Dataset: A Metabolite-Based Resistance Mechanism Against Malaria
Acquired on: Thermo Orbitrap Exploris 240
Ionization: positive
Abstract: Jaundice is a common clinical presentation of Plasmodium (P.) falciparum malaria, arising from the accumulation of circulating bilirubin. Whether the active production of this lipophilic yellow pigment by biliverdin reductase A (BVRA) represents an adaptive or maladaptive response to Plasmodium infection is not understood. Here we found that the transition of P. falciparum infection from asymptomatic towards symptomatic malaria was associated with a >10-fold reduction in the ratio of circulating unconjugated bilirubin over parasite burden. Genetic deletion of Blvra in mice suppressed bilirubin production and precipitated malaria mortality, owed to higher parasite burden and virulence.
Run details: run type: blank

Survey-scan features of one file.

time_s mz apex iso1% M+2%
840 422.3831 1.2e4 - -
840 354.9312 1.0e4 - -
840 308.2788 1.0e4 - -
841 841.2203 4.7e4 - -
841 797.0523 3.4e4 - -
841 183.9444 1.2e4 - -
841 316.2111 1.2e4 - -
841 186.1120 1.1e4 - -
841 310.2298 1.1e4 - -
841 352.2452 9.4e3 - -
842 890.7044 3.2e4 - -
842 346.2216 1.1e4 - -
842 187.1437 1.1e4 - -
842 282.2785 9.6e3 - -
843 799.4731 1.4e4 - -
843 97.0393 1.4e4 - -
844 371.3147 1.9e4 - -
844 186.1960 9.7e3 - -
844 195.1851 9.7e3 - -
845 759.6513 1.9e4 - -
846 843.6664 2.3e4 - -
846 663.4520 1.2e4 - -
847 797.1571 2.3e4 - -
847 494.8105 2.2e4 - -
847 187.9808 1.2e4 - -
847 330.2268 1.1e4 - -
847 212.1640 9.9e3 - -
847 527.4335 9.9e3 - -
847 266.9375 9.7e3 - -
849 757.4505 1.9e4 - -
849 760.2181 1.2e4 - -
849 230.1745 1.1e4 - -
849 890.8822 2.1e4 - -
849 893.2917 1.4e4 - -
849 170.0960 1.0e4 - -
849 174.1120 9.5e3 - -
850 799.3154 3.1e4 - -
850 799.2087 1.3e4 - -
850 314.2683 1.2e4 - -
850 163.1226 1.1e4 - -
850 276.1952 9.9e3 - -
850 845.6075 9.6e3 - -
851 841.3881 3.2e4 - -
851 842.7767 1.7e4 - -
851 285.2096 9.9e3 - -
852 890.5274 2.5e4 - -
852 843.6102 2.4e4 - -
852 799.3685 1.9e4 - -
852 284.1699 1.1e4 - -
852 842.2193 1.1e4 - -
852 144.1016 9.9e3 - -
853 797.1049 2.6e4 - -
853 226.9510 1.2e4 - -
853 142.1223 1.1e4 - -
853 332.2061 1.1e4 - -
853 156.1128 9.9e3 - -
853 177.9512 9.6e3 - -
855 797.2638 2.8e4 - -
856 797.3162 2.6e4 - -
856 890.5870 1.9e4 - -
856 841.5536 1.7e4 - -
856 103.1308 1.3e4 - -
856 314.1802 1.0e4 - -
856 62.0599 1.0e4 - -
857 74.0974 6.0e4 - -
857 799.3152 2.5e4 - -
857 841.1649 2.4e4 - -
857 799.1051 1.5e4 - -
857 843.5537 1.2e4 - -
858 198.1484 1.2e4 - -
858 256.2265 1.2e4 - -
858 365.3447 1.2e4 - -
858 323.8658 1.0e4 - -
859 179.1175 1.4e4 - -
859 893.3502 1.0e4 - -
859 137.0455 9.9e3 - -
859 221.1135 9.7e3 - -
860 352.2322 1.4e4 - -
860 214.1797 1.1e4 - -
860 276.1950 1.0e4 - -
861 252.1881 1.4e4 - -
861 369.8622 1.2e4 - -
861 76.0940 1.0e4 - -
861 480.3336 9.8e3 - -
861 843.4405 9.4e3 - -
861 759.5979 1.8e4 - -
861 796.8935 1.7e4 - -
861 172.1150 9.8e3 - -
862 890.9393 2.1e4 - -
862 194.9745 1.2e4 - -
862 282.2786 1.0e4 - -
863 799.2090 2.2e4 - -
863 797.2100 2.1e4 - -
863 893.2917 1.3e4 - -
864 890.8216 3.0e4 - -
865 797.1039 4.1e4 - -
865 893.0555 1.5e4 - -
865 354.2842 1.2e4 - -
865 282.9044 1.0e4 - -
866 841.4444 3.4e4 - -
